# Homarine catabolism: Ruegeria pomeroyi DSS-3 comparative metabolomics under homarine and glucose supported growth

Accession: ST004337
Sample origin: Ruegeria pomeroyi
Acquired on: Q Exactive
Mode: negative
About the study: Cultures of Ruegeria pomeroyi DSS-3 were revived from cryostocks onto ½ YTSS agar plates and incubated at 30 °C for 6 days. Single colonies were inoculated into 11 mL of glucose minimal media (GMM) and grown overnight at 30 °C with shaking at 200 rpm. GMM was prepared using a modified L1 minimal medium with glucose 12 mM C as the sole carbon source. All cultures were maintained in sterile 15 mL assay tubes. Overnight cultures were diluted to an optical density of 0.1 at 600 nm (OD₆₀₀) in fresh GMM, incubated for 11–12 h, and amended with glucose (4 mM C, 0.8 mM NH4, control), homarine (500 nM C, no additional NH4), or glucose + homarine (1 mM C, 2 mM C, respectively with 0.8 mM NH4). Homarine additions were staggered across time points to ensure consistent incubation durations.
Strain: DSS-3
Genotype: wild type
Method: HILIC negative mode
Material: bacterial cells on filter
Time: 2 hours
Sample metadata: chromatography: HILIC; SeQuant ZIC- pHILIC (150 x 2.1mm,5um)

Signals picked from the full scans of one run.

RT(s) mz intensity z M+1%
694 121.051 3.1e5 - -
694 162.066 2.5e5 - -
694 321.087 2.5e5 - -
694 107.024 2.4e5 - -
694 124.050 2.4e5 - -
694 186.078 2.3e5 - -
694 110.035 2.3e5 - -
694 108.019 2.3e5 - -
694 172.062 2.1e5 - -
694 95.024 1.8e5 - -
694 121.040 1.6e5 - -
694 97.039 1.2e5 - -
695 143.107 1.8e5 - -
695 379.978 1.2e5 - -
695 284.267 1.0e5 - -
695 123.955 1.0e5 - -
696 82.029 3.4e5 - -
696 487.364 1.4e5 - -
696 337.052 1.0e5 - -
697 129.018 2.8e5 - -
697 331.045 1.3e5 - -
697 181.013 1.2e5 - -
698 226.846 1.5e5 - -
698 202.003 1.5e5 - -
698 87.044 1.3e5 - -
699 93.033 2.1e5 - -
699 145.589 1.9e5 - -
699 96.984 1.9e5 - -
699 331.055 1.7e5 - -
699 186.025 1.2e5 - -
699 61.014 1.0e5 - -
700 61.115 2.7e5 - -
700 146.503 1.5e5 - -
700 184.001 1.5e5 - -
700 85.028 1.1e5 - -
700 357.134 1.1e5 - -
700 100.945 9.4e4 - -
701 100.039 1.7e5 - -
701 77.968 1.6e5 - -
701 123.910 1.0e5 - -
702 131.035 2.6e5 - -
702 189.077 9.4e4 - -
703 61.026 8.2e4 - -
704 217.083 2.4e5 - -
704 98.024 2.0e5 - -
704 115.075 1.8e5 - -
704 214.080 1.6e5 - -
704 359.045 8.8e4 - -
705 337.063 3.3e5 - -
705 61.002 1.1e5 - -
706 61.017 1.4e5 - -
706 321.011 1.1e5 - -
707 100.945 8.2e4 - -
707 322.008 5.8e4 - -
708 117.091 5.5e4 - -
708 391.123 4.3e4 - -
708 173.046 3.7e4 - -
709 499.199 2.0e5 - -
709 93.008 8.1e4 - -
709 172.062 6.9e4 - -
709 128.009 3.9e4 - -
710 522.184 9.6e4 - -
710 63.999 8.8e4 - -
710 134.071 5.1e4 - -
710 399.155 1.1e5 - -
710 108.055 5.1e4 - -
710 104.034 4.2e4 - -
710 112.014 3.7e4 - -
712 416.145 1.3e5 - -
712 208.020 7.1e4 - -
712 239.140 4.4e4 - -
713 389.126 1.1e5 - -
713 187.024 4.1e4 - -
713 94.029 4.0e4 - -
713 140.985 3.5e4 - -
714 375.131 1.9e5 - -
714 355.153 8.9e4 - -
714 135.055 4.7e4 - -
714 115.039 3.1e5 - -
714 160.061 1.7e5 - -
714 540.197 5.5e4 - -
714 61.005 4.3e4 - -
714 61.009 4.0e4 - -
715 486.186 2.1e5 - -
715 74.024 1.8e5 - -
715 210.931 6.1e4 - -
716 208.934 1.0e5 - -
716 61.027 5.0e4 - -
717 61.036 9.9e4 - -
717 87.019 4.9e4 - -
718 316.016 7.2e4 - -
718 97.028 4.5e4 - -
719 98.060 1.7e5 - -
719 115.002 1.1e5 - -
719 360.006 6.0e4 - -
719 300.049 4.3e4 - -
720 65.013 3.1e5 - -
720 66.008 1.4e5 - -
720 114.018 1.0e5 - -
720 116.034 5.5e4 - -
720 113.034 4.9e4 - -
720 278.088 4.6e4 - -
721 301.065 6.2e4 - -
721 103.002 4.6e4 - -
721 112.039 3.4e4 - -
722 156.996 5.3e4 - -
722 327.977 4.6e4 - -
723 287.050 6.1e4 - -
724 305.995 1.5e5 - -
724 293.891 3.6e4 - -
725 154.011 1.9e5 - -
725 61.017 1.1e5 - -
725 383.973 1.1e5 - -
725 80.916 6.6e4 - -
725 129.055 4.8e4 - -
725 194.004 4.6e4 - -
726 370.869 6.2e4 - -
726 144.974 4.5e4 - -
727 174.961 1.0e5 - -
727 313.931 7.0e4 - -
727 61.027 5.2e4 - -
728 155.946 2.0e5 - -
728 174.040 1.3e5 - -
728 61.036 1.1e5 - -
728 293.176 9.5e4 - -
728 134.960 4.3e4 - -
729 310.902 3.1e5 - -
729 235.953 1.0e5 - -
729 558.064 4.6e4 - -
729 108.995 4.5e4 - -
730 293.891 4.8e4 - -
730 198.078 4.7e4 - -
730 296.086 3.9e4 - -
731 312.899 5.9e4 - -
731 146.071 5.4e4 - -
731 173.082 4.5e4 - -
732 171.006 1.9e5 - -
732 185.056 6.4e4 - -
732 78.958 4.2e4 - -
733 233.924 1.1e5 - -
733 161.045 1.0e5 - -
733 203.067 8.0e4 - -
734 292.891 1.8e5 - -
734 82.048 3.7e4 - -
734 228.069 3.4e4 - -
735 92.049 9.5e4 - -
735 234.921 9.0e4 - -
735 311.902 7.3e4 - -
735 294.888 5.4e4 - -
735 221.154 4.6e4 - -
736 120.037 1.2e5 - -
736 78.918 5.2e4 - -
736 128.009 4.4e4 - -
737 156.954 5.9e4 - -
737 173.046 4.4e4 - -
738 129.018 8.5e4 - -
738 102.026 7.7e4 - -
738 286.912 7.5e4 - -
738 61.026 6.1e4 - -
738 300.904 6.0e4 - -
738 96.055 5.2e4 - -
738 164.046 3.7e4 - -
739 61.003 9.3e4 - -
739 234.932 9.0e4 - -
740 194.939 2.6e5 - -
740 73.028 2.3e5 - -
740 323.029 1.1e5 - -
740 96.008 8.2e4 - -
740 134.972 6.7e4 - -
740 99.008 6.6e4 - -
740 187.062 4.8e4 - -
741 237.124 1.3e5 - -
741 112.998 8.9e4 - -
741 115.006 6.4e4 - -
741 129.055 5.5e4 - -
742 141.000 8.8e4 - -
742 192.997 7.4e4 - -
742 228.932 5.7e4 - -
742 133.059 3.4e4 - -
743 136.990 3.2e5 - -
743 170.009 7.9e4 - -
743 172.062 4.3e4 - -
744 210.059 1.4e5 - -
744 312.899 4.6e4 - -
745 61.017 1.4e5 - -
745 163.024 6.9e4 - -
745 199.170 6.1e4 - -
745 157.011 4.9e4 - -
745 127.050 3.6e4 - -
745 160.024 3.4e4 - -
746 226.844 5.0e4 - -
746 61.027 4.9e4 - -
746 116.024 3.5e4 - -
747 61.016 1.4e5 - -
748 166.995 7.7e4 - -
748 152.046 4.7e4 - -
748 100.003 3.7e4 - -
749 108.019 9.5e4 - -
749 210.931 4.2e4 - -
749 370.868 4.0e4 - -
